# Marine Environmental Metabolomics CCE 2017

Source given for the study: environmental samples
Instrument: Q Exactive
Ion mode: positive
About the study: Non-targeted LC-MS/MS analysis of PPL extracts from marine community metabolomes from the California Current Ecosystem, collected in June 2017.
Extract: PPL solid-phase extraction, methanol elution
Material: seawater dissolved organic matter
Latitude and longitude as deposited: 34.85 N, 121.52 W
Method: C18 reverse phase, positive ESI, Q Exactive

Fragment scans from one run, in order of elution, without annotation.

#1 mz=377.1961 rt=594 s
95.0858 ... 21; 107.0857 ... 18; 109.1013 ... 16; 119.0858 ... 18; 121.1012 ... 22; 157.1012 ... 18; 197.1327 ... 16; 225.1272 ... 19; 239.1436 ... 21; 243.1381 ... 19; 257.1537 ... 17; 285.1485 ... 23; 299.1640 ... 23; 313.1432 ... 16; 317.1744 ... 28; 345.1700 ... 28; 359.1851 ... 16; 377.1938 ... 100

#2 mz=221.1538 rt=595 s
83.0494 ... 1; 105.0700 ... 5; 109.1013 ... 6; 119.0856 ... 4; 133.1014 ... 2; 147.0806 ... 4; 147.1169 ... 5; 161.0964 ... 4; 161.1326 ... 12; 163.0757 ... 1; 163.1118 ... 3; 165.0912 ... 2; 171.1170 ... 6; 189.0923 ... 1; 189.1275 ... 19; 203.1067 ... 2; 203.1431 ... 3; 221.1539 ... 100

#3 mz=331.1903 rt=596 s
81.0700 ... 16; 84.0808 ... 13; 109.0651 ... 13; 133.1011 ... 17; 145.1011 ... 12; 157.1017 ... 15; 197.1323 ... 14; 211.1118 ... 16; 211.1480 ... 13; 229.1219 ... 15; 241.1227 ... 22; 243.1384 ... 13; 271.1330 ... 23; 271.1693 ... 25; 285.1851 ... 15; 299.1641 ... 24; 313.1790 ... 20; 331.1893 ... 100

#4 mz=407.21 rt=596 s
93.0702 ... 10; 95.0859 ... 9; 119.0860 ... 9; 121.1016 ... 9; 133.1013 ... 10; 157.1023 ... 9; 171.1176 ... 9; 173.0972 ... 9; 227.1433 ... 10; 255.1391 ... 11; 269.1190 ... 9; 269.1518 ... 12; 283.1339 ... 9; 297.1501 ... 10; 315.1604 ... 15; 371.1864 ... 14; 375.1809 ... 13; 407.2075 ... 100

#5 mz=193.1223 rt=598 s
81.0700 ... 4; 91.0544 ... 6; 95.0856 ... 5; 105.0699 ... 8; 107.0857 ... 5; 109.0649 ... 6; 119.0857 ... 17; 121.1011 ... 5; 123.0804 ... 21; 133.0648 ... 6; 133.1013 ... 21; 135.1168 ... 8; 137.0960 ... 8; 147.0807 ... 5; 147.1169 ... 8; 151.1118 ... 5; 175.1484 ... 12; 193.1224 ... 100

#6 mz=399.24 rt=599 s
81.0700 ... 48; 93.0702 ... 46; 105.0701 ... 42; 109.1013 ... 52; 119.0858 ... 46; 121.1013 ... 49; 129.0547 ... 50; 129.0911 ... 60; 133.1015 ... 63; 145.1013 ... 50; 159.1172 ... 44; 163.0758 ... 54; 173.0963 ... 44; 183.1173 ... 50; 221.1539 ... 93; 229.1226 ... 48; 303.1583 ... 63; 363.1774 ... 100

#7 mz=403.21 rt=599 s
95.0856 ... 10; 105.0702 ... 11; 107.0857 ... 9; 119.0857 ... 9; 121.1014 ... 8; 133.1012 ... 10; 135.0806 ... 8; 149.0961 ... 8; 157.1014 ... 9; 265.1223 ... 8; 283.1699 ... 9; 293.1529 ... 8; 297.1483 ... 8; 311.1639 ... 10; 325.1795 ... 13; 329.1747 ... 8; 371.1879 ... 13; 403.2104 ... 100

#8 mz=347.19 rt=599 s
81.0700 ... 63; 95.0855 ... 70; 109.1014 ... 71; 119.0855 ... 71; 121.1012 ... 71; 133.1012 ... 68; 145.1013 ... 67; 157.1016 ... 79; 171.1171 ... 74; 199.1122 ... 69; 227.1429 ... 71; 245.1165 ... 76; 255.1379 ... 91; 269.1533 ... 62; 287.1641 ... 100; 315.1586 ... 99; 315.1959 ... 72; 329.1755 ... 64

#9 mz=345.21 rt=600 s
93.0700 ... 20; 95.0857 ... 17; 107.0858 ... 22; 119.0857 ... 22; 121.1014 ... 17; 133.1013 ... 17; 171.1176 ... 18; 183.1172 ... 20; 225.1281 ... 23; 243.1388 ... 20; 253.1228 ... 24; 271.1683 ... 26; 285.1486 ... 29; 285.1852 ... 30; 313.1431 ... 17; 313.1793 ... 35; 327.1956 ... 22; 345.2061 ... 100

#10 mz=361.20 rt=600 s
93.0701 ... 16; 107.0858 ... 17; 119.0857 ... 15; 121.1011 ... 17; 145.1010 ... 19; 157.1013 ... 18; 171.1168 ... 19; 213.1631 ... 16; 227.1432 ... 17; 269.1539 ... 26; 283.1693 ... 27; 297.1846 ... 16; 301.1794 ... 34; 311.1633 ... 19; 329.1382 ... 15; 329.1744 ... 33; 343.1908 ... 20; 361.1999 ... 100

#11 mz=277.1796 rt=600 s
107.0855 ... 2; 119.0855 ... 3; 137.0597 ... 4; 147.0442 ... 79; 157.1012 ... 3; 161.0965 ... 2; 165.0549 ... 100; 171.1171 ... 3; 199.1486 ... 3; 203.1068 ... 23; 203.1436 ... 3; 217.1234 ... 5; 217.1587 ... 4; 221.1176 ... 48; 245.1171 ... 3; 245.1541 ... 6; 259.1696 ... 7; 277.1798 ... 8

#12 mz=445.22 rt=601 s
81.0701 ... 6; 95.0493 ... 6; 95.0856 ... 8; 105.0701 ... 5; 107.0858 ... 9; 109.0649 ... 5; 109.1012 ... 8; 119.0856 ... 9; 121.1012 ... 8; 123.0805 ... 5; 133.1013 ... 5; 145.1014 ... 5; 147.1165 ... 5; 159.1171 ... 7; 171.1171 ... 5; 199.1125 ... 5; 413.1953 ... 7; 445.2247 ... 100

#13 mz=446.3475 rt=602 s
79.0545 ... 13; 81.0701 ... 18; 85.0286 ... 100; 91.0543 ... 12; 93.0700 ... 18; 95.0856 ... 19; 98.0965 ... 19; 105.0700 ... 8; 107.0856 ... 11; 109.1014 ... 7; 119.0857 ... 10; 121.1013 ... 11; 131.0856 ... 5; 133.1012 ... 10; 144.1021 ... 13; 147.1167 ... 5; 236.1495 ... 32; 428.3356 ... 8

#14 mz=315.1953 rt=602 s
95.0856 ... 13; 107.0854 ... 16; 119.0856 ... 13; 135.0807 ... 11; 145.1016 ... 11; 157.1015 ... 12; 171.1172 ... 22; 185.0964 ... 11; 199.1115 ... 13; 209.1332 ... 11; 213.1269 ... 11; 227.1065 ... 11; 241.1229 ... 11; 255.1383 ... 18; 255.1745 ... 12; 283.1323 ... 21; 297.1845 ... 18; 315.1951 ... 100

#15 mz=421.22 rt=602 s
81.0702 ... 57; 93.0700 ... 61; 95.0858 ... 76; 107.0857 ... 83; 109.1014 ... 74; 121.1013 ... 75; 133.1014 ... 71; 147.0802 ... 57; 157.1012 ... 64; 171.1170 ... 57; 185.1324 ... 60; 251.1431 ... 58; 283.1689 ... 61; 311.1629 ... 64; 329.1761 ... 59; 385.1613 ... 60; 385.2022 ... 100; 389.1972 ... 82

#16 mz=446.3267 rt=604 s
81.0700 ... 4; 85.0286 ... 14; 91.0542 ... 2; 93.0699 ... 5; 95.0855 ... 3; 98.0965 ... 100; 107.0858 ... 3; 109.1013 ... 2; 119.0856 ... 3; 121.1012 ... 4; 133.1010 ... 3; 145.1012 ... 3; 150.1277 ... 3; 210.1492 ... 27; 228.1596 ... 19; 410.3064 ... 11; 428.3165 ... 41; 446.3263 ... 88

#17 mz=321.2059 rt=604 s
95.0855 ... 10; 99.0441 ... 17; 107.0856 ... 10; 113.0962 ... 13; 155.1067 ... 39; 159.1169 ... 13; 163.1117 ... 11; 165.0912 ... 50; 173.0963 ... 12; 187.1118 ... 10; 189.1275 ... 10; 191.1430 ... 19; 219.1383 ... 55; 229.1233 ... 12; 261.1481 ... 10; 263.1636 ... 13; 289.1793 ... 15; 321.2061 ... 100

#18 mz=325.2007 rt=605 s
111.0441 ... 5; 115.0390 ... 3; 153.0548 ... 8; 181.0496 ... 5; 181.1224 ... 3; 191.1068 ... 6; 209.1174 ... 100; 219.1017 ... 3; 237.1122 ... 91; 251.1266 ... 3; 269.1382 ... 20; 293.1746 ... 8; 325.2023 ... 4

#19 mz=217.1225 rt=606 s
119.0856 ... 9; 131.0857 ... 7; 133.1015 ... 6; 143.0857 ... 9; 145.1013 ... 6; 147.0804 ... 5; 156.0937 ... 12; 157.1013 ... 15; 158.1097 ... 6; 159.0809 ... 8; 161.0963 ... 10; 171.1170 ... 49; 173.1328 ... 7; 175.1120 ... 12; 189.1274 ... 22; 199.1116 ... 6; 202.0988 ... 58; 217.1228 ... 100

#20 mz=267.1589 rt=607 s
81.0700 ... 5; 85.0650 ... 4; 95.0858 ... 5; 105.0700 ... 4; 107.0857 ... 3; 109.0649 ... 8; 109.1013 ... 4; 119.0859 ... 3; 133.1013 ... 5; 147.1169 ... 4; 151.0756 ... 15; 161.1326 ... 3; 193.1225 ... 100; 207.1013 ... 3; 207.1353 ... 5; 235.1332 ... 12; 249.1482 ... 4; 267.1581 ... 21

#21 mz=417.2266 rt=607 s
81.0702 ... 10; 95.0494 ... 10; 95.0857 ... 10; 105.0701 ... 10; 107.0858 ... 15; 119.0859 ... 14; 121.1015 ... 11; 133.1016 ... 17; 147.0808 ... 10; 183.1171 ... 11; 325.1427 ... 10; 325.1801 ... 10; 345.1679 ... 17; 357.1686 ... 12; 381.1671 ... 13; 385.2030 ... 18; 399.2148 ... 10; 417.2278 ... 100

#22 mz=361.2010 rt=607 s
105.0701 ... 13; 107.0858 ... 16; 119.0855 ... 15; 121.1018 ... 15; 133.1012 ... 14; 145.1008 ... 15; 147.1172 ... 15; 157.1011 ... 17; 171.1167 ... 16; 223.1488 ... 14; 241.1229 ... 15; 255.1384 ... 17; 269.1534 ... 22; 283.1685 ... 13; 301.1793 ... 20; 311.1644 ... 13; 329.1744 ... 33; 361.1997 ... 100

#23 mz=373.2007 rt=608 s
81.0701 ... 7; 85.0288 ... 11; 99.0442 ... 32; 100.0474 ... 9; 107.0858 ... 8; 119.0855 ... 8; 137.0962 ... 9; 145.1013 ... 9; 157.1015 ... 8; 239.1430 ... 8; 253.1581 ... 7; 257.1543 ... 8; 281.1534 ... 10; 313.1792 ... 19; 323.1628 ... 7; 341.1748 ... 17; 355.1904 ... 7; 373.1997 ... 100

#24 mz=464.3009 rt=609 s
81.0705 ... 70; 93.0701 ... 30; 95.0860 ... 71; 109.1016 ... 78; 119.0854 ... 48; 135.1171 ... 48; 145.1016 ... 52; 147.1171 ... 47; 149.0967 ... 50; 151.1123 ... 30; 157.1017 ... 57; 159.1173 ... 56; 171.1173 ... 44; 185.1333 ... 54; 428.2828 ... 61; 446.2919 ... 100; 447.2434 ... 54; 464.2987 ... 38

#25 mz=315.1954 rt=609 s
81.0700 ... 12; 119.0859 ... 16; 133.1012 ... 13; 145.1015 ... 15; 157.1018 ... 13; 159.1169 ... 12; 187.1120 ... 35; 195.1170 ... 17; 209.1329 ... 13; 213.1279 ... 16; 227.1444 ... 13; 229.1957 ... 31; 241.1228 ... 13; 255.1384 ... 26; 255.1738 ... 17; 283.1334 ... 18; 297.1839 ... 34; 315.1952 ... 100

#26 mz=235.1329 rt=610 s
95.0857 ... 22; 105.0700 ... 22; 107.0857 ... 20; 119.0858 ... 37; 121.1012 ... 30; 133.0652 ... 21; 133.1015 ... 43; 147.0804 ... 24; 147.1169 ... 35; 161.0968 ... 24; 161.1329 ... 31; 175.1118 ... 42; 175.1485 ... 40; 179.1071 ... 24; 189.1646 ... 28; 207.1380 ... 20; 217.1228 ... 100; 235.1330 ... 77

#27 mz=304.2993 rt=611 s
91.0543 ... 42; 212.2375 ... 26; 304.2995 ... 100

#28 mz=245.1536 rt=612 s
119.0854 ... 7; 121.0647 ... 6; 137.0963 ... 10; 143.0858 ... 11; 145.1015 ... 7; 149.0967 ... 16; 157.1016 ... 16; 161.0963 ... 8; 171.1170 ... 17; 185.0965 ... 20; 185.1326 ... 41; 187.1119 ... 7; 189.0910 ... 7; 199.1482 ... 12; 203.1060 ... 8; 213.0911 ... 13; 227.1434 ... 15; 245.1535 ... 100

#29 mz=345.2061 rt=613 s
93.0700 ... 16; 119.0858 ... 23; 121.1011 ... 15; 133.1009 ... 17; 145.1013 ... 17; 147.0804 ... 20; 197.1331 ... 15; 207.1013 ... 43; 211.1118 ... 18; 225.1278 ... 23; 267.1747 ... 17; 271.1356 ... 16; 271.1682 ... 19; 285.1487 ... 27; 285.1852 ... 27; 313.1794 ... 30; 327.1960 ... 23; 345.2056 ... 100

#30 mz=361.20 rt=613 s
107.0857 ... 16; 119.0856 ... 14; 131.0858 ... 10; 147.0803 ... 11; 157.1014 ... 11; 159.1172 ... 10; 179.0708 ... 12; 179.1068 ... 12; 201.1281 ... 11; 223.1299 ... 12; 261.1472 ... 10; 269.1535 ... 15; 283.1691 ... 14; 287.1641 ... 14; 301.1794 ... 16; 329.1746 ... 15; 343.1906 ... 17; 361.2003 ... 100

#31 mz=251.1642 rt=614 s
93.0701 ... 18; 95.0857 ... 25; 107.0857 ... 17; 109.1014 ... 16; 121.1013 ... 20; 135.0805 ... 69; 145.1019 ... 18; 159.1169 ... 17; 167.0856 ... 36; 173.1321 ... 25; 177.1277 ... 21; 191.1068 ... 100; 191.1429 ... 41; 195.0810 ... 25; 195.1016 ... 32; 219.1385 ... 35; 223.0758 ... 29; 251.1629 ... 71

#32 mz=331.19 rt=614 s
95.0857 ... 10; 107.0858 ... 11; 109.1015 ... 10; 119.0854 ... 12; 157.1015 ... 10; 171.1171 ... 10; 183.1171 ... 12; 211.1119 ... 11; 211.1483 ... 9; 239.1431 ... 10; 253.1583 ... 11; 257.1537 ... 100; 271.1339 ... 12; 271.1692 ... 25; 285.1857 ... 11; 299.1638 ... 30; 313.1790 ... 14; 331.1893 ... 76

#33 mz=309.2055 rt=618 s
83.0857 ... 4; 85.0286 ... 89; 87.0442 ... 13; 115.0391 ... 85; 119.0857 ... 3; 133.1013 ... 7; 137.0598 ... 3; 161.0963 ... 10; 165.0549 ... 8; 175.1119 ... 29; 179.1069 ... 4; 193.1224 ... 16; 203.1067 ... 12; 221.1175 ... 100; 249.1854 ... 3; 253.1435 ... 20; 277.1797 ... 5; 309.2076 ... 11

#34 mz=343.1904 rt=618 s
93.0701 ... 7; 95.0855 ... 10; 107.0857 ... 8; 109.1013 ... 6; 119.0859 ... 10; 145.1013 ... 7; 149.0964 ... 9; 187.1122 ... 7; 241.1228 ... 6; 251.1435 ... 7; 265.1581 ... 9; 269.1542 ... 10; 283.1339 ... 8; 283.1691 ... 17; 311.1638 ... 20; 325.1790 ... 6; 325.2159 ... 7; 343.1894 ... 100

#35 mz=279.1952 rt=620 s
119.0856 ... 4; 131.0856 ... 4; 133.1012 ... 2; 145.1013 ... 21; 159.1170 ... 21; 163.1119 ... 3; 173.1327 ... 2; 177.0911 ... 2; 191.1067 ... 14; 201.1638 ... 24; 205.1225 ... 9; 219.1745 ... 7; 247.1693 ... 100; 279.1960 ... 4

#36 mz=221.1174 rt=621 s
105.0699 ... 2; 133.1012 ... 3; 137.0598 ... 11; 161.0962 ... 100; 165.0547 ... 70; 175.1119 ... 24; 179.1067 ... 59; 193.1224 ... 4; 203.1067 ... 22; 221.1174 ... 65

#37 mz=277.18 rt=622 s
105.0699 ... 2; 135.0806 ... 3; 137.0598 ... 4; 151.1117 ... 2; 161.0604 ... 4; 161.0963 ... 100; 163.0754 ... 7; 165.0548 ... 24; 175.1119 ... 25; 179.1068 ... 17; 203.1068 ... 64; 217.1587 ... 2; 219.1382 ... 10; 221.1175 ... 49; 277.1793 ... 4

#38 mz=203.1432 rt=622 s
119.0856 ... 2; 133.1011 ... 1; 143.0855 ... 1; 145.1011 ... 1; 155.0853 ... 1; 156.0935 ... 1; 157.1013 ... 5; 159.1169 ... 1; 161.0962 ... 4; 161.1325 ... 2; 170.1091 ... 11; 175.1119 ... 1; 185.1326 ... 29; 203.1432 ... 100

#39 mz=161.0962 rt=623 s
79.0543 ... 1; 91.0543 ... 6; 105.0699 ... 21; 107.0856 ... 1; 119.0857 ... 7; 121.0648 ... 2; 131.0851 ... 2; 133.0650 ... 4; 133.1013 ... 23; 143.0853 ... 1; 146.0733 ... 6; 161.0962 ... 100

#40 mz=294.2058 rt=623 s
161.0962 ... 31; 165.0547 ... 14; 175.1120 ... 8; 179.1070 ... 7; 203.1068 ... 37; 221.1175 ... 100; 277.1800 ... 3

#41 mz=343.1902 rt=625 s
95.0491 ... 3; 105.0336 ... 86; 163.0755 ... 100; 283.1686 ... 3; 311.1632 ... 5; 343.1885 ... 16

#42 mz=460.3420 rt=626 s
81.0700 ... 3; 95.0854 ... 3; 99.0442 ... 100; 109.1010 ... 2; 117.0541 ... 3; 401.2657 ... 3; 460.3414 ... 30

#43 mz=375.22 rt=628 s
93.0701 ... 22; 95.0857 ... 29; 105.0699 ... 22; 107.0857 ... 25; 119.0855 ... 21; 145.1015 ... 22; 157.1012 ... 19; 171.1169 ... 17; 195.1175 ... 19; 223.1485 ... 33; 241.1586 ... 35; 265.1599 ... 20; 269.1536 ... 35; 283.1694 ... 27; 297.1852 ... 19; 315.1959 ... 23; 343.1909 ... 33; 375.2151 ... 100

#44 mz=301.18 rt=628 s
93.0700 ... 12; 109.1012 ... 13; 119.0857 ... 13; 133.1014 ... 15; 135.0805 ... 12; 145.1011 ... 16; 157.1017 ... 14; 171.1171 ... 20; 173.1328 ... 14; 199.1484 ... 38; 209.1329 ... 13; 223.1490 ... 18; 227.1439 ... 18; 241.1235 ... 20; 241.1590 ... 50; 251.1438 ... 13; 269.1543 ... 38; 301.1788 ... 100

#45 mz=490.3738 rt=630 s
86.0966 ... 3; 104.1071 ... 100; 132.1021 ... 20; 490.3742 ... 97

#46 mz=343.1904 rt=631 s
81.0702 ... 12; 101.0597 ... 15; 105.0334 ... 22; 107.0857 ... 11; 109.1014 ... 12; 119.0857 ... 13; 129.0547 ... 61; 131.0858 ... 11; 133.1013 ... 16; 157.1013 ... 11; 163.0757 ... 34; 223.1481 ... 13; 231.1378 ... 19; 241.1224 ... 81; 269.1537 ... 15; 283.1693 ... 26; 311.1638 ... 100; 343.1886 ... 64

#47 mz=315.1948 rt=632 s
81.0702 ... 10; 95.0858 ... 9; 107.0856 ... 9; 119.0855 ... 10; 121.1011 ... 9; 131.0856 ... 9; 133.1012 ... 11; 157.1017 ... 10; 159.1167 ... 9; 171.1172 ... 9; 199.1120 ... 9; 203.0704 ... 11; 227.1435 ... 8; 255.1743 ... 22; 259.1331 ... 20; 283.1684 ... 16; 297.1840 ... 11; 315.1948 ... 100

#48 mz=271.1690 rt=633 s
81.0701 ... 3; 85.0286 ... 3; 95.0856 ... 4; 105.0698 ... 3; 123.0805 ... 6; 133.1012 ... 100; 145.1013 ... 3; 151.0755 ... 53; 157.1016 ... 3; 169.1010 ... 4; 171.1172 ... 6; 183.1167 ... 4; 187.1490 ... 4; 197.1329 ... 3; 211.1120 ... 3; 211.1483 ... 6; 253.1586 ... 4; 271.1693 ... 33

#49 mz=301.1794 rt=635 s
81.0702 ... 7; 95.0857 ... 8; 109.1014 ... 6; 121.1013 ... 8; 133.1014 ... 8; 145.1014 ... 7; 157.1015 ... 8; 163.1119 ... 8; 171.1172 ... 9; 183.1169 ... 9; 197.1326 ... 8; 199.1483 ... 20; 213.1274 ... 8; 226.1357 ... 7; 241.1587 ... 16; 269.1536 ... 100; 283.2064 ... 7; 301.1793 ... 52

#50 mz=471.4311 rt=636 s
81.0702 ... 9; 93.0699 ... 6; 95.0857 ... 11; 107.0857 ... 8; 109.1012 ... 9; 114.0914 ... 43; 119.0854 ... 5; 121.1014 ... 7; 123.1169 ... 6; 131.1180 ... 41; 133.1010 ... 5; 137.1322 ... 5; 143.1178 ... 5; 149.1324 ... 5; 199.1799 ... 5; 335.3053 ... 5; 403.3687 ... 20; 471.4305 ... 100

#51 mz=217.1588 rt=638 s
80.9481 ... 3; 119.0857 ... 3; 131.0858 ... 1; 133.1016 ... 3; 142.0774 ... 1; 143.0858 ... 2; 145.1018 ... 1; 157.1013 ... 7; 159.1171 ... 4; 161.0963 ... 5; 170.1088 ... 2; 171.1170 ... 13; 173.1322 ... 3; 175.1123 ... 2; 175.1479 ... 3; 184.1245 ... 3; 199.1483 ... 12; 217.1591 ... 100

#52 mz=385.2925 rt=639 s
81.0701 ... 1; 95.0855 ... 1; 105.0696 ... 1; 107.0853 ... 1; 109.0646 ... 1; 119.0858 ... 1; 121.1011 ... 1; 133.1011 ... 2; 135.0802 ... 1; 157.1014 ... 1; 159.1174 ... 1; 171.1165 ... 1; 197.1326 ... 1; 265.1584 ... 1; 325.1784 ... 1; 353.1730 ... 1; 353.2119 ... 1; 385.2924 ... 100

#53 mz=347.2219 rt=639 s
81.0701 ... 20; 95.0855 ... 19; 105.0699 ... 21; 107.0858 ... 25; 109.1016 ... 23; 119.0856 ... 24; 121.1013 ... 20; 129.0543 ... 28; 133.1015 ... 21; 145.1015 ... 19; 147.1171 ... 26; 159.1171 ... 18; 173.1325 ... 16; 255.1739 ... 18; 261.1846 ... 17; 315.1954 ... 30; 329.2108 ... 16; 347.2209 ... 100

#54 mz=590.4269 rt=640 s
85.1013 ... 20; 87.0441 ... 12; 89.0599 ... 100; 121.0650 ... 24; 133.0860 ... 77; 135.0805 ... 8; 147.0806 ... 13; 149.0962 ... 12; 163.1118 ... 8; 165.0913 ... 19; 177.1124 ... 21; 209.1173 ... 7; 247.2058 ... 21; 291.2317 ... 42; 335.2581 ... 9; 447.2603 ... 10; 447.3471 ... 9; 573.3982 ... 17

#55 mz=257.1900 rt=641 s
95.0856 ... 17; 105.0700 ... 20; 107.0856 ... 14; 119.0857 ... 11; 123.0806 ... 20; 125.0962 ... 14; 131.0857 ... 43; 133.1013 ... 42; 135.1170 ... 39; 145.1014 ... 31; 159.1171 ... 16; 161.1327 ... 15; 171.1171 ... 16; 173.1327 ... 100; 187.1483 ... 12; 201.1276 ... 18; 215.1798 ... 27; 257.1902 ... 67

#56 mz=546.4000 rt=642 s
85.1014 ... 16; 89.0598 ... 100; 121.0649 ... 49; 130.0500 ... 19; 133.0861 ... 86; 134.0815 ... 25; 135.0806 ... 16; 144.0658 ... 36; 147.0810 ... 17; 149.0965 ... 23; 163.1124 ... 13; 165.0912 ... 29; 177.1123 ... 24; 190.0717 ... 35; 209.1180 ... 13; 291.2323 ... 33; 403.2318 ... 29; 529.3774 ... 27

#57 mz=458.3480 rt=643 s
85.1013 ... 22; 89.0599 ... 82; 93.0700 ... 9; 119.0857 ... 5; 121.0650 ... 79; 133.0861 ... 77; 147.0808 ... 14; 149.0964 ... 8; 163.1125 ... 5; 165.0912 ... 51; 177.1127 ... 13; 209.1172 ... 22; 222.0401 ... 5; 247.2057 ... 20; 291.2315 ... 23; 315.1802 ... 100; 441.3208 ... 28; 447.3467 ... 10

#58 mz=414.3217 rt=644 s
85.1014 ... 16; 89.0599 ... 49; 93.0700 ... 9; 95.0857 ... 8; 99.0442 ... 10; 107.0857 ... 4; 109.1013 ... 4; 121.0649 ... 68; 133.0862 ... 29; 147.0809 ... 7; 161.0963 ... 7; 165.0914 ... 44; 177.1127 ... 4; 209.1178 ... 11; 271.1542 ... 100; 297.2974 ... 8; 396.4201 ... 4; 397.2944 ... 9

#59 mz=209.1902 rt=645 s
81.0701 ... 5; 83.0492 ... 3; 93.0700 ... 7; 95.0857 ... 8; 97.0649 ... 12; 107.0857 ... 8; 111.0806 ... 13; 117.9595 ... 8; 121.1015 ... 5; 125.0962 ... 4; 135.1166 ... 4; 135.9699 ... 3; 149.0963 ... 4; 150.0664 ... 5; 153.0910 ... 3; 153.1276 ... 4; 194.1090 ... 3; 209.1902 ... 100

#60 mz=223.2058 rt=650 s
81.0701 ... 6; 83.0859 ... 4; 85.1015 ... 6; 95.0857 ... 14; 97.0649 ... 4; 107.0857 ... 6; 109.1013 ... 16; 111.0805 ... 6; 113.0962 ... 9; 121.1013 ... 9; 125.0963 ... 8; 129.1277 ... 4; 135.1168 ... 4; 153.1274 ... 3; 165.1640 ... 3; 167.1432 ... 10; 205.1955 ... 6; 223.2061 ... 100

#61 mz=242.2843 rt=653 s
85.1014 ... 15; 88.0755 ... 1; 163.9996 ... 1; 242.2845 ... 100

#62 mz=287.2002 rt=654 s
95.0493 ... 4; 95.0856 ... 8; 107.0856 ... 4; 119.0854 ... 2; 121.1014 ... 4; 123.0806 ... 13; 135.0806 ... 7; 135.1170 ... 8; 145.1015 ... 4; 157.1017 ... 3; 163.1120 ... 7; 171.1169 ... 3; 181.1225 ... 12; 191.1433 ... 37; 199.1120 ... 2; 205.1589 ... 4; 217.1230 ... 3; 287.2006 ... 100

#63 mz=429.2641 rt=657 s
81.0701 ... 13; 95.0857 ... 14; 107.0856 ... 11; 109.1012 ... 7; 119.0858 ... 13; 133.1015 ... 6; 145.1016 ... 6; 147.1171 ... 6; 163.1120 ... 6; 171.1166 ... 6; 185.1328 ... 6; 269.1531 ... 11; 361.2166 ... 7; 379.2280 ... 17; 393.2404 ... 7; 397.2367 ... 14; 411.2530 ... 60; 429.2626 ... 100

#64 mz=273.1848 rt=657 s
85.0285 ... 19; 95.0857 ... 11; 105.0701 ... 17; 107.0856 ... 14; 119.0857 ... 13; 125.0598 ... 14; 133.1015 ... 18; 135.1170 ... 13; 143.0857 ... 9; 149.0598 ... 29; 151.0758 ... 10; 171.1176 ... 5; 173.1330 ... 9; 175.1484 ... 23; 213.1636 ... 10; 215.1436 ... 9; 219.1756 ... 11; 273.1855 ... 100

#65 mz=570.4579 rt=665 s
84.0278 ... 3; 85.0649 ... 3; 85.1014 ... 15; 89.0598 ... 100; 95.0496 ... 3; 97.1010 ... 3; 111.1162 ... 3; 117.0912 ... 4; 133.0861 ... 62; 165.8068 ... 3; 177.1122 ... 19; 195.1219 ... 3; 227.2017 ... 4; 271.2634 ... 4; 293.6937 ... 3; 315.2899 ... 5; 371.2271 ... 9; 553.4313 ... 12

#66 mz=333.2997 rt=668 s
85.1013 ... 25; 89.0598 ... 100; 107.0708 ... 6; 133.0864 ... 15; 151.0962 ... 31; 249.1851 ... 5; 301.2191 ... 4

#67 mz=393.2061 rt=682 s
89.0421 ... 2; 116.0530 ... 71; 172.1157 ... 100; 204.0879 ... 21

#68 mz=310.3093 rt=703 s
81.0701 ... 22; 83.0856 ... 42; 95.0856 ... 32; 97.0652 ... 7; 97.1013 ... 47; 100.0758 ... 21; 107.0856 ... 10; 109.1011 ... 27; 111.1168 ... 24; 114.0917 ... 11; 121.1014 ... 11; 135.1170 ... 20; 149.1327 ... 11; 163.1487 ... 8; 177.1629 ... 8; 275.2722 ... 32; 293.2834 ... 38; 310.3100 ... 100

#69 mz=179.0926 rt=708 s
95.0605 ... 24; 96.0556 ... 3; 110.0716 ... 4; 120.0558 ... 6; 137.0823 ... 100; 138.0662 ... 3; 161.0820 ... 3; 179.0930 ... 17

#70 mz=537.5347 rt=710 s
281.2948 ... 28; 282.2789 ... 100; 299.3053 ... 18; 537.5341 ... 7

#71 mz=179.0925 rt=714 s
95.0605 ... 21; 96.0558 ... 3; 110.0712 ... 3; 120.0558 ... 6; 137.0823 ... 100; 138.0662 ... 3; 161.0823 ... 4; 179.0929 ... 18

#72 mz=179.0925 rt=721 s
95.0604 ... 22; 96.0557 ... 4; 97.0396 ... 2; 110.0711 ... 4; 120.0557 ... 5; 137.0823 ... 100; 138.0663 ... 3; 161.0825 ... 3; 179.0930 ... 17

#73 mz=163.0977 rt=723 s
79.0292 ... 3; 81.0449 ... 37; 82.0527 ... 34; 95.0604 ... 12; 97.0762 ... 5; 98.0713 ... 6; 99.0554 ... 2; 121.0759 ... 3; 122.0714 ... 100; 123.0792 ... 28; 136.0871 ... 36; 140.0820 ... 27; 163.0980 ... 87

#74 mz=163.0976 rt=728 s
79.0294 ... 5; 81.0449 ... 41; 82.0528 ... 38; 95.0604 ... 10; 97.0760 ... 6; 98.0712 ... 8; 99.0553 ... 2; 120.0560 ... 3; 122.0714 ... 100; 123.0792 ... 35; 136.0871 ... 38; 140.0820 ... 26; 163.0980 ... 92
